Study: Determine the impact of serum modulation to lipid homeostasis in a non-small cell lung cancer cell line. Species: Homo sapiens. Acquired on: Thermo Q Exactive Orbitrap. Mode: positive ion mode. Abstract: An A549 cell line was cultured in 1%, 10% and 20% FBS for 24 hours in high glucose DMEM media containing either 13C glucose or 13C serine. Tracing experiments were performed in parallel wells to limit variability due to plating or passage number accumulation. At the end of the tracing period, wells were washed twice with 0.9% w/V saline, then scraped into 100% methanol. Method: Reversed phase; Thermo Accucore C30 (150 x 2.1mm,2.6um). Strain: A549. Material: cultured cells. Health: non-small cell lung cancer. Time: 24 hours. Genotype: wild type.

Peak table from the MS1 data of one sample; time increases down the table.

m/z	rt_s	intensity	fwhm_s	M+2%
695.531	1113	2.3e5	5	-
848.629	1113	2.1e5	7	-
723.510	1113	1.8e5	5	-
824.554	1113	5.7e5	6	-
827.564	1113	5.6e5	8	-
801.325	1113	4.2e5	6	-
625.235	1113	2.4e5	10	-
559.425	1113	2.4e5	967	-
411.361	1113	1.7e5	5	-
701.550	1113	1.6e5	3	-
281.050	1113	1.5e5	8	-
782.282	1114	7.9e5	5	-
805.357	1114	7.8e5	5	-
922.288	1114	1.8e5	5	-
692.520	1114	7.3e5	7	-
818.426	1114	2.4e5	19	-
872.663	1114	2.3e5	11	-
798.084	1114	1.8e5	9	-
801.096	1114	1.7e5	5	-
779.567	1115	4.2e5	9	69
584.541	1115	2.8e5	6	-
587.551	1115	2.3e5	7	-
583.538	1115	2.3e5	6	-
552.272	1115	2.1e5	5	-
585.545	1115	2.1e5	6	-
630.329	1115	2.0e5	7	-
866.643	1115	9.3e5	11	-
776.557	1115	7.1e5	7	-
743.529	1115	6.5e5	7	-
835.589	1115	6.1e5	7	-
624.235	1115	4.5e5	8	-
875.673	1115	3.1e5	10	-
848.553	1115	3.0e5	7	-
620.565	1115	2.1e5	3	-
607.390	1115	2.1e5	24	-
336.310	1115	1.6e5	7	-
827.655	1116	8.3e5	8	-
873.666	1116	4.0e5	9	-
586.548	1116	3.1e5	9	-
590.561	1116	2.1e5	4	-
759.575	1116	5.8e5	7	-
709.583	1116	5.6e5	11	-
581.531	1116	5.0e5	9	-
588.555	1116	2.7e5	8	-
338.217	1116	2.0e5	981	-
739.612	1116	1.6e5	6	-
712.593	1116	1.6e5	5	-
614.178	1116	1.5e5	34	-
582.534	1117	3.8e5	9	-
871.660	1117	3.3e5	11	-
757.568	1117	2.4e5	7	-
778.564	1117	2.0e5	6	-
698.358	1117	1.2e5	6	-
844.641	1118	4.9e5	11	-
846.648	1118	4.0e5	21	-
828.659	1118	3.4e5	9	-
772.524	1118	3.2e5	5	-
858.597	1118	3.1e5	14	-
874.670	1118	2.6e5	7	-
454.336	1118	2.4e5	28	-
877.680	1118	2.4e5	10	-
850.249	1118	1.4e5	37	-
738.609	1118	1.3e5	3	-
612.163	1118	1.3e5	3	-
384.295	1118	2.5e5	959	-
775.534	1118	2.4e5	7	-
675.507	1118	2.0e5	29	-
610.556	1118	1.6e5	5	-
757.597	1119	1.0e6	7	-
861.667	1119	4.5e5	8	-
759.624	1119	9.2e5	9	-
759.606	1119	5.1e5	17	-
737.605	1119	3.7e5	9	-
851.664	1119	3.0e5	16	-
780.552	1119	1.3e5	6	-
893.662	1120	9.4e5	10	49
791.342	1120	8.7e5	5	-
891.656	1120	7.6e5	11	-
758.621	1120	6.0e5	10	-
890.652	1120	4.9e5	7	-
889.649	1120	3.4e5	10	-
691.536	1120	2.5e5	8	-
745.207	1120	2.2e5	10	-
338.180	1120	1.3e5	9	-
742.622	1120	1.1e5	3	-
688.527	1120	9.5e5	7	-
756.612	1120	9.2e5	10	-
371.326	1120	1.5e5	6	-
743.627	1120	1.5e5	6	-
380.241	1120	1.3e5	17	-
666.638	1122	2.4e5	7	-
796.554	1122	2.3e5	6	-
341.304	1122	1.8e5	8	-
835.238	1122	1.3e5	3	-
468.389	1122	1.3e5	9	-
552.273	1122	1.3e5	5	-
735.599	1122	1.0e6	15	-
793.568	1122	6.3e5	11	-
798.561	1122	1.4e5	4	-
704.577	1122	1.4e5	11	-
730.531	1122	1.3e5	7	-
897.676	1122	1.2e5	6	-
848.513	1122	1.2e5	6	-
746.203	1122	1.1e5	5	-
696.649	1123	7.2e5	8	-
888.646	1123	4.8e5	18	-
636.565	1123	2.8e5	4	61
635.561	1123	2.2e5	5	-
634.557	1123	2.1e5	6	-
605.551	1123	2.0e5	6	-
512.415	1123	1.4e5	5	-
714.542	1123	4.0e5	7	-
806.508	1123	3.3e5	7	-
744.206	1123	2.9e5	7	-
1100.273	1123	1.3e5	6	-
758.605	1124	1.1e6	15	-
801.591	1124	2.5e5	8	-
792.564	1124	2.1e5	13	-
709.548	1124	1.9e5	3	-
908.236	1124	1.9e5	9	-
844.223	1124	1.5e5	8	-
538.162	1124	1.5e5	5	-
801.569	1124	1.3e5	4	-
608.560	1124	1.3e5	3	-
521.503	1124	5.5e5	22	-
540.534	1124	5.2e5	5	-
1040.333	1124	2.6e5	5	-
805.606	1124	2.0e5	4	-
803.598	1124	1.7e5	5	-
804.601	1124	1.4e5	2	-
848.629	1124	1.3e5	13	-
825.560	1124	1.3e5	6	-
906.671	1124	1.1e5	8	-
738.624	1125	1.0e6	7	16
785.613	1125	5.8e5	11	-
812.516	1125	5.2e5	10	-
1041.336	1125	2.8e5	5	46
807.510	1125	1.5e5	6	-
790.559	1126	8.9e5	11	-
828.641	1126	2.7e5	6	-
809.623	1126	2.4e5	9	-
888.442	1126	1.6e5	8	-
815.528	1126	1.4e5	7	-
698.358	1126	1.3e5	4	-
823.596	1126	1.2e5	3	-
712.607	1126	1.9e5	7	-
851.629	1127	3.5e5	11	-
813.520	1127	2.3e5	10	-
706.538	1127	2.0e5	30	-
780.212	1127	1.2e5	6	-
332.320	1128	5.6e5	5	-
808.619	1128	2.8e5	23	-
522.506	1128	2.5e5	19	-
820.583	1128	1.2e5	5	-
540.503	1128	9.2e5	6	-
288.257	1128	3.2e5	5	-
596.469	1128	2.7e5	5	-
852.632	1128	1.9e5	9	-
603.570	1128	1.2e5	3	-
580.495	1129	1.1e6	6	-
574.533	1129	1.6e5	3	-
1056.273	1130	2.9e5	7	-
793.603	1130	2.4e5	6	-
338.144	1130	1.4e5	13	-
559.517	1131	1.2e5	8	-
759.582	1131	4.2e5	5	-
1057.275	1131	3.1e5	9	62
686.555	1131	2.3e5	14	-
848.613	1131	2.1e5	9	-
708.511	1131	2.0e5	38	-
341.100	1131	1.3e5	13	-
282.278	1131	1.1e5	7	-
809.652	1132	9.9e5	10	33
669.576	1133	1.7e5	7	-
665.563	1133	1.4e5	4	-
512.416	1133	1.2e5	10	-
671.584	1133	1.2e5	4	-
735.573	1134	6.1e5	4	-
756.554	1134	4.0e5	9	-
748.527	1134	3.9e5	6	-
762.629	1134	3.2e5	9	-
765.640	1134	2.8e5	7	-
667.570	1134	1.7e5	6	-
666.505	1134	1.4e5	6	-
835.668	1134	1.2e5	9	-
789.648	1134	8.6e5	10	-
560.470	1134	4.2e5	8	-
661.550	1134	4.1e5	6	-
553.368	1134	2.8e5	8	-
750.592	1135	8.9e5	9	-
540.534	1135	2.2e5	7	-
285.100	1135	1.2e5	18	-
687.566	1135	6.2e5	6	-
684.555	1135	1.7e5	10	-
692.520	1135	1.6e5	6	-
825.659	1136	1.1e6	10	57
798.540	1136	6.3e5	6	-
835.602	1136	4.8e5	11	-
790.650	1136	3.1e5	7	-
730.614	1136	8.4e5	8	35
